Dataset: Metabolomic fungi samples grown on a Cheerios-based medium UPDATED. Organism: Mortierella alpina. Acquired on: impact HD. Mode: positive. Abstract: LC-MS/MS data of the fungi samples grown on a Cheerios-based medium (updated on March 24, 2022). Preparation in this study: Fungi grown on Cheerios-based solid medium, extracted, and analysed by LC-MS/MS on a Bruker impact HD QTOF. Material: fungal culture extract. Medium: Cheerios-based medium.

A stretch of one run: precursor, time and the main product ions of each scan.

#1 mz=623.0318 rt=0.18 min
small peaks, below 10%: 331.947,333.948,290.927,353.954,351.963,311.950,332.938,289.938,167.999,373.963,269.941,414.970,416.948,288.936,291.944. mid-size peaks, 10-30%: 558.020,413.976,415.972,393.969,455.989,475.991,541.010. big peaks, above 30% of base peak: 623.033,540.006,477.991.

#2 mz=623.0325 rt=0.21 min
small peaks, below 10%: 415.977,274.928,331.950,416.976,478.991,353.957,357.873,352.944,371.978. mid-size peaks, 10-30%: 455.989,475.994,393.971,541.024. big peaks, above 30% of base peak: 623.034,540.009,558.017,477.989.

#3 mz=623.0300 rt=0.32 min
small peaks, below 10%: 352.944,457.988,413.971,351.962,478.990,125.989,371.968,309.952,289.948,373.962,123.083,395.968,538.000. mid-size peaks, 10-30%: 477.987,475.998,558.020,455.984,331.955,541.016,393.971,415.966. big peaks, above 30% of base peak: 623.032,540.006.

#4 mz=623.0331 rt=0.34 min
small peaks, below 10%: 329.956,353.953,478.988,136.062,287.946,268.109,292.925,291.940,331.000,373.953,186.965,309.945,457.983,290.927,352.948. mid-size peaks, 10-30%: 455.989,475.994,558.016,413.978,393.969,541.003,331.956,351.961,415.968,289.943. big peaks, above 30% of base peak: 623.033,540.007,477.988.

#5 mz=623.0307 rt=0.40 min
small peaks, below 10%: 289.947,290.927,331.959,457.977,349.962,287.943,353.958,496.005,414.965,291.942,416.970,337.107,559.010,373.966. mid-size peaks, 10-30%: 477.988,475.994,393.969,413.975,455.987,541.008,415.969. big peaks, above 30% of base peak: 540.007,623.029,558.015.

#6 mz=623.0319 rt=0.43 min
small peaks, below 10%: 331.961,351.962,289.943,478.993,395.971,290.931,291.940,414.992,353.954,373.960,411.987,391.984,542.005,559.027,354.966,333.960,125.993. mid-size peaks, 10-30%: 393.972,455.990,415.977,475.997,413.977,541.013. big peaks, above 30% of base peak: 623.031,540.005,477.985,558.015.

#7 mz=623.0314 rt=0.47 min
small peaks, below 10%: 186.964,331.957,287.949,351.957,478.997,311.945,289.944,353.958,457.972,309.953,411.980,494.006,290.931,323.162,329.957,228.907,371.971,354.943,269.934. mid-size peaks, 10-30%: 558.017,455.987,475.997,413.974,415.973,393.973,541.011. big peaks, above 30% of base peak: 623.034,540.005,477.988.

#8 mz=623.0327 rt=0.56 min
small peaks, below 10%: 289.948,331.949,353.958,415.974,204.969,186.967,457.983,351.952,560.012,496.000,416.972,478.987,333.946,269.934,476.999. mid-size peaks, 10-30%: 558.018,475.990,393.972,413.974,455.986,541.006. big peaks, above 30% of base peak: 623.033,540.007,477.990.

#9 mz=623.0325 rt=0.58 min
small peaks, below 10%: 478.990,541.010,309.950,351.956,373.963,457.987,560.016,291.941,292.927,353.952,289.945,247.933,125.992,308.943,288.925,414.963,559.020,352.947,287.944. mid-size peaks, 10-30%: 558.022,477.988,415.967,475.994,413.978,393.968,455.989,331.958. big peaks, above 30% of base peak: 623.035,540.007.

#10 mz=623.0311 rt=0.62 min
small peaks, below 10%: 475.992,457.978,353.952,331.953,415.972,476.994,351.955,541.003,289.942,395.961,329.959,125.990,373.959,414.966,288.934,495.999,333.947,269.999,371.975,391.974,352.943,246.921,354.941,272.935,269.935. mid-size peaks, 10-30%: 477.990,393.973,455.987,413.974. big peaks, above 30% of base peak: 623.030,540.007,558.013.

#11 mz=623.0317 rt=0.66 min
small peaks, below 10%: 290.932,274.934,331.957,413.979,351.957,541.001,519.998,287.947,352.949,269.936,349.970,457.981,496.000,290.011,478.987. mid-size peaks, 10-30%: 455.987,477.990,475.999,289.945,393.972,415.969. big peaks, above 30% of base peak: 623.032,540.005,558.020.

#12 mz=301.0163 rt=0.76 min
small peaks, below 10%: 223.055,187.090,206.031,219.042,107.059,159.079,109.069,170.068,102.089,158.069,169.065,133.101,123.116. mid-size peaks, 10-30%: 185.082,108.069,204.032. big peaks, above 30% of base peak: 186.090,221.060.

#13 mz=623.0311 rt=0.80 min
small peaks, below 10%: 413.977,353.956,352.948,373.958,267.941,333.946,478.985,309.950,602.014,208.963,457.985,269.931,520.009,287.941. mid-size peaks, 10-30%: 477.991,475.994,455.991,331.951,415.975,393.968,351.961,541.007. big peaks, above 30% of base peak: 540.006,623.029,558.017.

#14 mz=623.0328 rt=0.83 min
small peaks, below 10%: 415.978,289.939,269.936,457.987,333.950,331.954,268.989,494.002,354.940,311.948,351.954,395.969. mid-size peaks, 10-30%: 558.016,455.989,393.970,475.995,413.977,541.001. big peaks, above 30% of base peak: 623.033,540.007,477.987.

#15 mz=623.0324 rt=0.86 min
small peaks, below 10%: 457.981,331.956,413.970,478.991,290.935,289.942,267.938,353.953,456.991,309.951,168.004,395.970,373.967,351.966,186.964,352.940,274.931,245.939,329.953,247.932,311.952,394.971,476.994. mid-size peaks, 10-30%: 477.990,393.971,475.993,541.017,455.983,415.973. big peaks, above 30% of base peak: 540.006,623.031,558.017.

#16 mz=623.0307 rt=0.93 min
small peaks, below 10%: 329.959,331.951,269.933,541.006,457.983,125.992,349.960,274.929,478.991,351.962,287.952,290.928,416.970. mid-size peaks, 10-30%: 477.993,558.014,393.967,455.984,475.993,413.977,415.972. big peaks, above 30% of base peak: 623.032,540.007.

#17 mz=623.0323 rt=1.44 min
small peaks, below 10%: 413.978,455.986,541.008,457.986,290.927,354.942,351.961,331.955,353.957,329.963,247.932,269.938,291.940,476.993. mid-size peaks, 10-30%: 477.989,393.972,558.017,475.994,415.969. big peaks, above 30% of base peak: 623.030,540.005.

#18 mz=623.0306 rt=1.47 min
small peaks, below 10%: 351.957,413.976,287.944,331.952,457.981,329.959,373.962,478.976,541.013,290.933,332.935,371.956,186.964,353.952,185.947,289.948,291.947. mid-size peaks, 10-30%: 475.991,393.971,455.986,415.976. big peaks, above 30% of base peak: 623.031,540.004,477.986,558.016.

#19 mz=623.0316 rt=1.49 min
small peaks, below 10%: 457.984,351.962,290.940,413.974,269.937,349.964,329.967,395.968,478.992,352.942,476.979,292.927,353.961,391.977,416.951,167.999,333.955,337.105,290.016. mid-size peaks, 10-30%: 558.015,393.972,415.973,455.988,475.996,541.008,331.956. big peaks, above 30% of base peak: 623.034,540.006,477.985.

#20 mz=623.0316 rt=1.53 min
small peaks, below 10%: 541.009,351.961,289.939,559.019,457.985,287.949,291.939,478.981,333.944. mid-size peaks, 10-30%: 477.989,393.973,413.981,415.970,331.953,455.987,475.999. big peaks, above 30% of base peak: 540.005,623.032,558.012.

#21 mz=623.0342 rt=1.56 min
small peaks, below 10%: 269.932,331.953,351.956,125.987,476.991,353.952,478.996,457.985,416.985,373.962,289.949,291.934,494.008,395.961. mid-size peaks, 10-30%: 558.017,393.973,541.007,415.972,413.978,476.000,455.984. big peaks, above 30% of base peak: 623.032,540.006,477.986.

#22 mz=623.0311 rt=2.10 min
small peaks, below 10%: 415.970,395.966,478.982,559.023,125.991,416.950,331.946,373.967,269.933,351.954,290.932. mid-size peaks, 10-30%: 477.991,455.987,393.966,475.991,413.976,541.007,289.942. big peaks, above 30% of base peak: 623.033,540.007,558.018.

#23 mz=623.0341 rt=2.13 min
small peaks, below 10%: 475.992,329.957,352.945,269.932,351.959,413.983,353.959,290.927,373.959,245.937,457.977,476.997,414.970,416.973. mid-size peaks, 10-30%: 393.971,415.977,455.986,331.952,478.985,541.009. big peaks, above 30% of base peak: 540.004,623.030,477.987,558.014.

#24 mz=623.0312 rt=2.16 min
small peaks, below 10%: 413.971,125.992,351.958,373.970,331.955,329.953,206.972,333.949,395.963,476.989,291.941,289.935,541.003,186.959,542.018,287.947,269.945,289.993. mid-size peaks, 10-30%: 477.987,475.993,393.969,455.983,415.975. big peaks, above 30% of base peak: 623.032,540.005,558.018.

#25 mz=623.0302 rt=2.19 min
small peaks, below 10%: 269.933,289.940,395.965,291.937,331.949,310.996,373.965,246.915. mid-size peaks, 10-30%: 475.995,455.988,558.014,393.973,541.012,413.979,415.965,351.961,457.983. big peaks, above 30% of base peak: 623.032,540.004,477.990.

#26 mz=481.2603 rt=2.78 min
small peaks, below 10%: 196.097,136.061,253.136,281.136,239.118,295.126,255.016,285.015,183.016,197.077. mid-size peaks, 10-30%: 267.119,156.012,195.100,237.112. big peaks, above 30% of base peak: 481.263.

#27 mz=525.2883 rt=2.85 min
small peaks, below 10%: 269.134,279.122,277.106,209.083,281.135,299.174,283.113,123.044,265.108,197.078,179.069,253.099,293.137,157.015,329.128,266.111. mid-size peaks, 10-30%: 275.089,267.117,295.119. big peaks, above 30% of base peak: 525.290.

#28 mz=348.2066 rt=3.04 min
small peaks, below 10%: 180.043,249.067,132.081,136.063,150.034,123.081,181.035,204.043,289.977,137.061,262.067,202.107,244.079,330.198,144.079,94.065,233.119,79.054,145.104,123.114,223.125,267.150. mid-size peaks, 10-30%: 348.206. big peaks, above 30% of base peak: 179.040,178.032.

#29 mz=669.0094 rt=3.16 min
small peaks, below 10%: 348.996,397.187,348.001,305.010,169.976,171.976,165.065,366.987,399.202,346.122,341.157,352.987,294.173,342.995,276.995,241.008,382.956,541.048,209.081,337.159,291.123,132.058,153.963,372.955,344.109,181.082,367.209,343.990,193.087,274.012. mid-size peaks, 10-30%: 346.002,274.998,364.988,293.173. big peaks, above 30% of base peak: 345.002,346.999.

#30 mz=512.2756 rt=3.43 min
small peaks, below 10%: 477.238,452.254,206.118,437.235,192.138,158.080,497.255,140.070,268.132,478.242,417.218,453.258,204.139,467.253. mid-size peaks, 10-30%: 496.253. big peaks, above 30% of base peak: 435.228,512.276,495.249,436.231.

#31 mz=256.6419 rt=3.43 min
small peaks, below 10%: 218.119,188.034,192.137,208.098,204.138,191.080,161.047,174.128,173.120,248.128,190.122,140.070,161.064,175.026,167.084,158.081,191.129,200.088,134.097,177.114,205.143,147.031,216.065,186.126,175.132,176.092,164.106,176.034,206.043,225.134. mid-size peaks, 10-30%: 220.098,229.103,211.092,181.081. big peaks, above 30% of base peak: 190.086,199.092.

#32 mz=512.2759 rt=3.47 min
small peaks, below 10%: 477.238,158.082,206.118,452.256,267.120,437.230,497.251,419.233,140.071,417.223,311.147,339.170,237.108,192.137,123.080,221.120,321.129,480.252,453.257,111.080,209.080,254.085,251.125,295.152,353.197,322.135,460.244,478.231,193.084,183.054,427.267. mid-size peaks, 10-30%: 436.230,496.254. big peaks, above 30% of base peak: 435.227,495.250,512.276.

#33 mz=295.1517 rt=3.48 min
small peaks, below 10%: 237.113,293.227,236.072,293.139,147.027,295.152,137.101,235.089,105.032,188.045,293.168,275.217,123.045,188.079,142.078,135.112,177.125,210.103,149.096,91.055,158.110,151.111,143.082,195.100,109.099,122.107,105.065,165.052,203.059. mid-size peaks, 10-30%: 123.080,177.064,208.076,179.068. big peaks, above 30% of base peak: 146.023.

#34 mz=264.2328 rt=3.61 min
small peaks, below 10%: 121.100,262.213,135.116,88.076,95.086,205.084,93.070,109.065,131.082,123.117,156.995,177.127,185.130,220.164,113.025. mid-size peaks, 10-30%: 123.080. big peaks, above 30% of base peak: 264.232.

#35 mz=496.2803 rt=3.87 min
small peaks, below 10%: 436.259,176.143,421.239,142.086,437.262,461.244,481.263,268.132,451.259,401.221,188.145,462.243,148.111. mid-size peaks, 10-30%: 480.257. big peaks, above 30% of base peak: 419.233,479.254,496.281,420.235.

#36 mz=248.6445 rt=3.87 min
small peaks, below 10%: 200.101,176.143,174.129,147.030,221.107,175.027,188.142,142.086,212.099,168.095,188.034,135.082,137.093,149.095,121.101,210.121,145.100,205.089,189.149,148.111,187.074,231.139,107.086,109.065,175.133,187.149,211.120,163.074,175.081,193.086,215.147,133.097,95.086. mid-size peaks, 10-30%: 191.097. big peaks, above 30% of base peak: 182.089,233.081.

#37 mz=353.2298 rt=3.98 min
small peaks, below 10%: 351.181,274.074,286.059,199.986,301.065,257.063,201.982,105.068,216.016,259.052,171.991,135.081,293.059,123.044,149.095,258.047,265.061,109.097,351.133,289.095,270.030,163.115,253.029,172.991,272.026,235.130,165.093,139.071,237.115. mid-size peaks, 10-30%: 217.008,287.052,353.230,166.058. big peaks, above 30% of base peak: 215.011,165.054,285.052.

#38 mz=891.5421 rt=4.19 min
small peaks, below 10%: 553.332,652.399,638.387,751.471,567.348,513.332,483.330,284.196,738.458,370.252,653.403,888.563,369.190,284.140,879.515,568.345,889.559,752.470,199.146,553.284,652.342,373.127,639.391,440.287,412.253,482.297,295.150,554.336,383.197. mid-size peaks, 10-30%: 427.277,737.455,468.281. big peaks, above 30% of base peak: 511.324,426.269,369.250,512.329.

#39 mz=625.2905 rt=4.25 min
small peaks, below 10%: 123.040,540.009,477.992,209.076,267.119,400.095,412.234,488.246,295.153,181.083,399.094,165.053,558.012,609.287,393.964,237.114,541.012,255.120,623.306,281.132,99.045,295.112,221.112,339.142,195.099,283.115,193.084,123.082,179.105,475.995,351.175. mid-size peaks, 10-30%: 623.032,607.281,608.279. big peaks, above 30% of base peak: 622.031,625.289.

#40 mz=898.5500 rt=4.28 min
small peaks, below 10%: 383.206,752.472,513.330,653.407,199.144,370.253,454.301,412.253,893.527,666.359,497.308,568.356,581.367,483.320,285.201,765.485,666.408,284.140,284.161,652.351,567.307,619.414,468.315,383.266,384.210,766.489. mid-size peaks, 10-30%: 512.327,369.250,652.400,751.472,284.198,427.273,567.349,482.298. big peaks, above 30% of base peak: 511.323,426.272.
